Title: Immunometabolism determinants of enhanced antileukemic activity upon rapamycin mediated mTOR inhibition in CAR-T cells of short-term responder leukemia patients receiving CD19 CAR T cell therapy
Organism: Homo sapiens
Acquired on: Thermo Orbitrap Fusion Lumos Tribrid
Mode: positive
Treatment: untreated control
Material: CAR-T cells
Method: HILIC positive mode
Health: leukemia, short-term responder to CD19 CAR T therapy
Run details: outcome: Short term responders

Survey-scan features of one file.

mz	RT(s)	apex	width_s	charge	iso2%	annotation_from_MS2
181.0335	485	2.1e6	65	-	-
179.0353	486	5.0e6	70	-	-
675.5432	486	1.6e6	4	1	-	SM 32:1;O2, C37H75N2O6P [M+H]+
74.0965	490	5.7e6	5	-	-
524.3708	496	3.1e6	4	1	4	LPC 18:0, C26H54NO7P [M+H]+
74.0964	497	7.1e6	14	-	-
496.3397	500	2.5e6	4	1	5	LPC 16:0, C24H50NO7P [M+H]+
158.1539	506	1.6e6	5	1	-
104.1070	508	1.3e8	5	1	-
105.1101	508	6.8e6	5	1	-
102.1278	508	2.5e6	3	-	-
627.5345	510	3.3e6	5	1	26	C41H71O4+
74.0964	512	7.5e6	9	-	-
137.0458	513	2.4e6	5	1	-
104.1071	515	4.8e6	3	-	-	Choline, C5H14NO [M]+
74.0964	515	7.5e6	4	1	-
74.0964	521	5.2e6	2	-	-
102.1277	524	2.5e6	19	1	-
74.0965	526	4.4e6	4	-	-
713.0664	527	2.8e6	11	1	84
711.0696	527	2.5e6	11	1	-
177.0436	527	1.4e6	11	-	-
144.9822	531	2.9e7	20	1	45
168.1131	531	2.4e6	13	1	-	C8H14N3O+
74.0964	535	3.3e6	18	-	-
118.1226	539	1.9e7	35	1	-	C6H16NO+
86.0964	539	2.7e6	34	1	-	C5H12N+
144.9822	544	1.5e7	21	-	-
83.0604	544	1.5e6	10	-	-
118.0863	557	1.9e6	15	-	-
83.0604	557	1.4e6	18	-	-
179.0353	561	2.1e6	19	-	-
146.9803	563	4.4e6	8	-	-
144.9822	566	9.5e6	6	-	-
158.1176	568	1.7e6	5	1	-
74.0964	569	1.5e6	8	-	-
199.0012	572	1.4e6	25	-	-
118.0863	573	2.2e6	11	-	-
181.0285	574	2.1e6	25	-	-
140.0019	574	2.1e6	24	1	-
74.0964	574	1.6e6	11	-	-
83.0604	574	1.4e6	14	-	-
189.0716	576	1.8e6	7	-	-
118.0651	576	1.4e6	3	-	-
371.1188	577	2.1e6	8	1	-
167.0896	578	1.5e8	8	1	-
121.0841	578	6.8e7	6	1	-
144.9822	578	9.0e6	7	-	-
104.0575	578	8.5e6	6	1	-
166.0865	578	4.4e6	8	-	-
146.9803	578	4.0e6	7	-	-
119.0685	578	2.3e6	6	1	-
120.0808	578	2.0e6	8	-	-
132.1018	580	2.5e6	2	-	-	C6H14NO2+
118.0862	581	5.6e6	4	1	-
83.0603	581	1.4e6	5	-	-
122.0877	582	2.3e6	3	-	-
132.1019	583	7.3e6	6	1	-	C6H14NO2+
86.0964	584	2.6e6	8	-	-	C5H12N+
118.0863	585	5.1e7	5	1	-
176.1394	585	2.9e6	5	1	-
119.0895	585	2.8e6	5	1	-
144.9822	585	8.7e6	20	-	-
106.0863	585	1.9e6	9	1	-	Diethanolamine, C4H11NO2 [M+H]+
291.0623	586	1.4e6	6	1	5
218.1387	587	3.9e6	3	1	-
269.0803	587	2.8e6	6	1	4	C8H17N2O6S+
74.0964	587	1.8e6	5	-	-
83.0604	587	1.5e6	8	-	-
112.8957	590	3.8e6	6	-	-
243.0015	590	1.7e6	5	1	16
265.1118	590	5.6e6	5	1	4	C12H17N4OS+
310.8475	590	1.4e6	9	-	-
430.8712	592	3.9e7	6	1	36
528.8480	592	2.7e7	5	1	42
308.8500	592	2.6e6	8	-	-
434.8677	592	2.1e6	6	-	-
532.8448	592	2.0e6	6	1	10
822.7781	592	1.6e6	5	1	74
234.9173	593	2.2e8	6	1	23
136.9402	593	2.0e8	7	1	15
332.8943	593	1.9e8	6	1	28
626.8250	593	1.3e7	5	1	51
318.8787	593	6.6e6	6	1	29
336.8903	593	5.6e6	6	1	6
112.8957	593	3.7e6	13	-	-
724.8017	593	3.5e6	5	1	59
238.9133	593	3.4e6	6	-	-
220.9017	593	2.6e6	7	-	-
414.8974	594	1.9e6	8	1	-
316.9204	595	4.7e6	9	-	-
132.1019	595	1.7e6	5	1	-	C6H14NO2+
208.0137	596	2.4e6	6	1	17
218.9433	596	3.6e6	10	1	15
176.8754	596	2.3e6	12	-	-
132.1019	597	1.7e6	2	-	-	C6H14NO2+
118.0863	601	3.1e6	13	1	-
118.1226	602	2.4e6	27	-	-	C6H16NO+
144.9822	604	6.7e6	4	-	-
83.0604	604	1.4e6	12	-	-
144.9822	607	6.8e6	11	-	-
74.0964	607	1.8e6	12	-	-
106.0863	609	3.0e6	21	-	-	Diethanolamine, C4H11NO2 [M+H]+
146.9804	611	3.2e6	11	-	-
83.0604	611	1.5e6	7	-	-
253.0854	613	1.0e7	12	1	4	C8H17N2O5S+
291.0414	613	2.3e6	11	1	10	C8H16KN2O5S+
275.0673	615	1.6e6	12	1	7	C8H16N2NaO5S+
144.9822	617	6.3e6	4	-	-
146.9803	617	3.0e6	4	-	-
181.0285	617	2.2e6	25	1	-
273.0307	619	2.8e6	8	1	9
235.0748	620	1.2e7	9	1	4	C8H15N2O4S+
204.1230	620	6.7e6	4	1	1	Acetylcarnitine, C9H17NO4 [M+H]+
257.0567	620	2.8e6	8	1	6
140.0019	620	2.2e6	25	1	-
199.0012	621	1.8e6	26	-	-
144.9822	621	6.1e6	5	-	-
146.9804	621	2.8e6	6	-	-
276.1012	622	3.5e6	4	1	5
131.1179	623	9.7e6	4	1	-	1-Piperazineethanol, C6H14N2O [M+H]+
298.0833	623	1.5e6	4	1	-
126.1364	624	5.2e6	2	-	-
80.1310	624	3.0e6	2	-	-
202.9692	624	1.6e6	3	-	-
128.9535	624	1.5e6	4	-	-
344.9845	624	1.4e6	2	-	-
170.1004	624	3.3e7	4	1	-
284.9725	624	3.3e6	3	-	-
292.9601	624	1.9e6	4	-	-
556.9954	624	1.6e6	4	-	-
334.1066	625	3.0e7	4	1	-
498.1126	625	1.2e7	4	1	-
416.1098	625	1.1e7	4	1	-
580.1154	625	8.4e6	3	1	-
252.1035	625	8.2e6	4	1	-
662.1187	625	4.2e6	3	1	-
744.1212	625	2.3e6	3	-	-
638.9987	625	1.5e6	3	-	-
244.9541	626	2.2e6	9	-	-
178.2856	626	1.4e6	2	-	-
582.9948	627	2.6e6	7	-	-
269.0121	627	5.3e6	3	-	-
500.9921	627	4.5e6	9	-	-
172.9798	627	2.0e6	9	-	-
106.9965	627	1.6e6	11	-	-
268.9765	628	3.6e6	10	-	-
802.5190	628	2.0e6	7	-	-
761.5173	628	1.7e6	7	-	-
720.5161	628	1.7e6	7	2	-
802.0173	629	5.5e6	6	-	-
884.0208	629	3.3e6	5	-	-
679.5148	629	2.0e6	8	-	-
268.9986	630	1.4e9	9	1	1
186.9954	630	6.6e8	9	1	-
104.9923	630	3.5e8	10	1	-
679.0134	630	6.6e7	9	1	5
843.0188	630	2.0e7	8	1	8
254.9829	630	1.4e7	9	-	-
351.0015	630	5.1e8	9	1	2
433.0046	630	4.9e8	9	1	2
515.0075	630	3.2e8	9	1	3
597.0108	630	1.5e8	9	1	4
761.0161	630	3.6e7	8	1	5
638.0123	630	7.3e6	8	-	-
418.9892	630	5.0e6	9	-	-
336.9860	630	4.0e6	9	-	-
638.5136	630	2.7e6	8	-	-
75.4458	630	1.4e6	7	-	-
720.0148	631	5.3e6	7	-	-
178.2879	631	1.5e6	9	-	-
188.9996	631	5.8e6	9	-	-
104.9955	631	4.5e6	7	-	-
187.0035	631	4.2e6	7	-	-
269.0255	631	2.2e6	8	-	-
333.9920	634	1.6e7	4	1	4
415.9951	634	8.6e6	4	-	-
497.9980	634	6.8e6	4	1	-
580.0010	634	5.6e6	4	1	-
662.0039	634	2.4e6	4	-	-
744.0071	634	1.5e6	3	-	-
126.0219	635	2.2e7	3	-	-
169.9858	635	2.0e7	4	-	-
251.9890	635	1.2e7	4	-	-
148.0039	635	7.4e6	3	-	-
146.9804	635	1.6e6	31	-	-
556.9954	637	2.2e6	7	-	-
297.9888	638	1.7e6	6	-	-
638.9987	638	1.7e6	6	1	-
284.9725	638	2.2e6	7	-	-
292.9600	638	1.4e6	7	-	-
420.0230	640	1.7e6	4	1	-
271.0078	641	1.3e7	6	1	2
353.0106	641	7.9e6	6	1	-
338.0200	641	3.5e6	5	1	-
256.0169	641	3.5e6	5	1	-
437.0231	641	1.5e6	6	1	-
189.0048	642	2.0e7	5	1	1
174.0138	642	7.0e6	5	1	-
167.0229	642	3.3e7	4	1	1
333.0386	642	1.2e7	4	1	2
355.0203	642	8.5e6	5	1	2
311.0567	642	8.2e6	4	1	3
318.0475	642	2.7e6	4	1	-
340.0292	642	1.8e6	5	1	-
249.0260	642	1.7e6	5	1	-
499.0539	643	2.6e6	4	1	-
521.0355	643	2.4e6	5	1	-
241.0854	646	1.9e6	4	1	4	C7H17N2O5S+
433.0045	646	1.2e7	6	1	-
515.0073	646	5.0e6	6	1	-
383.0372	650	1.9e6	5	1	-
301.0344	650	4.2e6	5	1	2
104.9923	651	2.1e7	5	-	-
167.0229	651	7.7e6	4	1	1
363.0648	651	3.7e6	4	1	-
341.0828	651	3.3e6	4	1	2
385.0467	651	2.5e6	4	1	-
197.0492	652	3.2e7	4	-	-
219.0313	652	1.2e7	5	-	-
371.1090	652	7.6e6	4	-	-
349.1272	652	6.4e6	3	-	-
393.0912	652	4.2e6	4	-	-
415.0732	652	2.6e6	4	-	-
268.0963	652	2.0e6	8	1	5
457.1297	653	1.8e6	2	-	-
365.0728	655	2.3e6	3	-	-
543.1501	655	1.7e6	2	-	-
283.0699	655	2.0e7	3	1	4
521.1683	655	5.9e6	3	1	-
131.1177	655	2.0e6	2	-	-
261.0880	656	2.7e8	7	1	4	C8H18N2O4S [M+Na]+
277.0619	656	5.5e6	7	1	11
500.1894	656	1.7e7	6	-	-
239.0953	656	9.3e6	4	-	-
501.1833	656	7.3e6	6	-	-
239.1249	656	2.6e6	5	-	-
618.2358	656	1.8e6	5	-	-
239.0837	656	1.6e6	5	-	-
239.1330	656	1.4e6	5	-	-
477.2045	657	1.3e8	4	1	8	C16H37N4O8S2+
237.0910	657	4.4e6	6	1	80
239.1064	658	1.3e9	5	1	4
737.2849	658	2.1e7	5	1	16
715.3029	658	4.6e6	4	1	18
131.1179	658	3.6e6	5	-	-
499.1865	658	8.5e7	6	-	-	C16H36N4NaO8S2+
297.1593	658	5.5e7	5	1	4
213.0904	659	4.7e6	7	-	-	C6H17N2O4S+
261.1044	659	1.7e6	7	-	-
473.1710	659	1.5e6	6	-	-
759.2665	660	2.0e6	3	1	-
83.0603	660	1.5e6	7	-	-
235.0732	661	1.6e6	10	-	-
365.0728	661	2.1e6	7	1	-
543.1504	661	1.5e6	4	-	-
252.1013	662	3.2e6	6	1	4
104.9923	663	1.5e7	8	1	-
268.9985	663	1.0e7	12	1	-
186.9954	664	1.3e7	16	1	1
351.0015	664	1.6e6	12	1	-
118.1227	666	1.5e6	45	1	-	C6H16NO+
179.0353	672	1.5e6	36	-	-
144.9822	675	3.2e6	5	-	-
162.1125	677	5.8e6	5	1	-	C7H16NO3+
87.0917	678	3.6e6	8	1	-	C4H11N2+
132.0768	680	7.2e6	3	1	-	Creatine, C4H9N3O2 [M+H]+
242.1153	681	2.0e6	4	1	-	C8H21NO5P+
144.9822	683	3.1e6	6	-	-
195.0798	687	1.1e7	4	1	4
217.0618	687	5.4e6	4	1	4
239.0438	687	2.9e6	5	1	5
90.0550	695	1.8e6	5	1	-	beta-Alanine, C3H7NO2 [M+H]+
347.0940	697	5.7e6	4	1	9	C10H23N2O7S2+
369.0758	697	2.7e6	4	1	8	C10H22N2NaO7S2+
391.0580	697	1.9e6	4	1	7
74.0964	699	1.4e6	10	-	-
146.1176	700	1.4e6	3	1	-	C7H16NO2+
144.9822	701	3.1e6	5	-	-
144.9822	704	3.0e6	14	-	-
104.1070	710	1.9e6	4	1	-
258.1102	710	8.7e7	4	1	1	C8H21NO6P+
280.0921	710	4.3e7	5	1	1
147.0764	710	1.9e7	3	1	1	C5H11N2O3+
537.1946	710	5.0e6	3	1	4	C16H40N2NaO12P2+
515.2127	710	2.2e6	4	1	3	C16H41N2O12P2+
296.0662	710	1.7e6	4	1	6	C8H20NO6P [M+K]+
221.0187	710	1.7e6	4	1	-
118.1227	710	1.5e6	36	-	-	C6H16NO+
104.9923	711	2.5e6	12	-	-
448.1430	711	2.4e6	4	1	2
130.0499	711	1.2e7	5	1	1
84.0444	711	2.6e6	5	1	-	C4H6NO+
169.0584	712	2.0e6	6	1	-
191.0404	713	3.3e6	7	1	-
255.1010	717	1.6e6	4	1	4	C8H19N2O5S+
144.9822	718	3.0e6	20	-	-
177.0248	720	1.6e6	11	1	-
133.0608	721	4.9e6	10	1	1
216.0632	722	5.6e6	4	1	1
238.0453	722	3.8e6	4	1	2
260.0272	722	1.8e6	5	1	-
104.9923	724	1.8e6	4	1	-
199.0013	726	5.5e6	44	1	-
104.9923	726	1.6e6	4	1	-
200.9966	728	2.2e6	44	-	-
104.9923	729	1.4e6	4	-	-
348.0703	733	2.3e7	8	1	2
370.0521	733	6.4e6	9	1	2	adenosine 5'-monophosphate, C10H14N5O7P [M+Na]+
392.0342	733	1.9e6	9	1	2
136.0618	734	2.2e6	12	1	-	C5H6N5+
325.0432	738	2.4e6	6	1	2
181.0286	740	3.1e6	46	1	-
140.0019	741	2.9e6	50	-	-
84.0444	743	9.8e6	4	1	-
170.0424	743	3.0e6	4	1	-
148.0605	744	7.7e7	5	1	1
130.0499	744	1.4e7	5	1	1
102.0549	744	3.2e6	5	1	-	C4H8NO2+
330.0732	744	1.5e6	5	1	3
308.0913	745	1.3e7	5	1	4
98.9842	748	1.1e7	8	-	-
196.9611	748	3.7e6	8	-	-
416.8605	748	5.7e6	9	1	2
280.9643	751	6.0e6	16	1	3
144.9822	751	3.1e6	27	-	-
146.9804	751	1.4e6	169	-	-
438.8423	752	2.2e6	14	1	3
430.8617	752	1.5e6	21	-	-
134.0448	754	2.0e6	8	1	-	Aspartic acid, C4H7NO4 [M+H]+
302.9464	757	2.3e6	23	1	2
324.0592	757	1.5e6	7	1	3
364.0652	759	3.0e6	6	1	2
560.0786	761	2.1e6	5	1	5	C15H24N5O14P2+
144.9822	767	2.4e6	2	-	-
197.1009	768	1.6e6	7	1	-	C6H14N4NaO2+
175.1190	769	4.0e7	8	1	-
130.0975	770	8.1e6	10	-	-	C5H12N3O+
147.1129	770	1.9e6	2	-	-
127.0979	770	1.6e6	10	-	-	C5H11N4+
144.9822	774	2.4e6	21	-	-
405.0095	774	2.4e6	5	1	2	C9H15N2O12P2+
241.0313	786	1.5e6	11	-	-	C6H12N2O4S2 [M+H]+
199.0012	788	3.8e6	149	-	-
144.9822	793	2.1e6	7	-	-
184.0734	798	1.0e7	27	-	-	C5H15NO4P+
144.9822	801	2.0e6	3	-	-
144.9822	808	2.0e6	6	-	-
124.0243	810	1.6e6	25	1	14
165.0509	811	9.6e6	19	1	15
184.0456	811	1.7e6	26	1	15
142.0350	811	1.6e6	22	1	15
144.9822	821	2.0e6	20	-	-
140.0019	821	6.3e6	48	-	-
155.9743	821	3.4e6	17	-	-
155.9743	830	4.0e6	7	-	-
155.9743	834	4.0e6	5	-	-
197.0009	837	3.3e6	90	-	-
155.9743	842	4.2e6	8	-	-
144.9822	842	1.9e6	10	-	-
200.0231	842	2.2e6	110	-	-
140.0019	845	7.3e6	36	-	-
158.0125	845	1.7e6	110	-	-
144.9822	855	1.7e6	4	-	-
144.9822	858	1.7e6	4	-	-
144.9822	863	1.7e6	5	-	-
144.9822	871	1.8e6	11	-	-
155.9743	878	3.2e6	2	-	-
144.9822	878	1.8e6	4	-	-
140.0019	884	7.4e6	35	-	-
155.9743	884	3.3e6	17	-	-
181.0286	888	6.8e6	120	-	-
144.9822	890	2.0e6	8	-	-
144.9822	894	2.0e6	5	-	-
186.2217	896	2.0e6	70	1	-	Tributylamine, C12H27N [M+H]+
155.9743	897	3.1e6	4	-	-
99.0745	901	1.5e6	5	-	-
98.0713	902	3.3e7	9	-	-	C4H8N3+
85.0760	902	3.8e6	4	1	-	C4H9N2+
126.1024	906	2.0e6	6	-	-
103.0865	906	1.5e6	2	-	-	C4H11N2O+
112.0869	907	1.4e6	7	-	-
124.0869	908	1.3e8	11	1	-	C6H10N3+
100.0631	908	2.6e6	11	1	-
85.0396	908	2.1e6	15	-	-
85.0760	909	7.3e6	9	-	-	C4H9N2+
103.0865	910	2.2e6	7	-	-	C4H11N2O+
88.0756	910	1.5e6	9	1	-	C4H10NO+
87.0917	911	8.6e6	4	1	-	C4H11N2+
123.0793	912	3.6e6	3	-	-
98.0713	913	8.5e6	3	-	-	C4H8N3+
123.0792	916	3.2e6	4	-	-
98.0713	918	9.6e6	3	-	-	C4H8N3+
110.0712	918	1.6e6	7	-	-	C5H8N3+
99.0916	918	1.6e6	2	1	12	C5H11N2+
87.0917	918	2.0e7	4	1	-	C4H11N2+
128.1182	918	7.9e6	5	1	-	C6H14N3+
123.0792	918	4.6e6	3	1	19
114.1026	918	3.5e6	5	1	3
99.0553	918	3.5e6	17	1	6
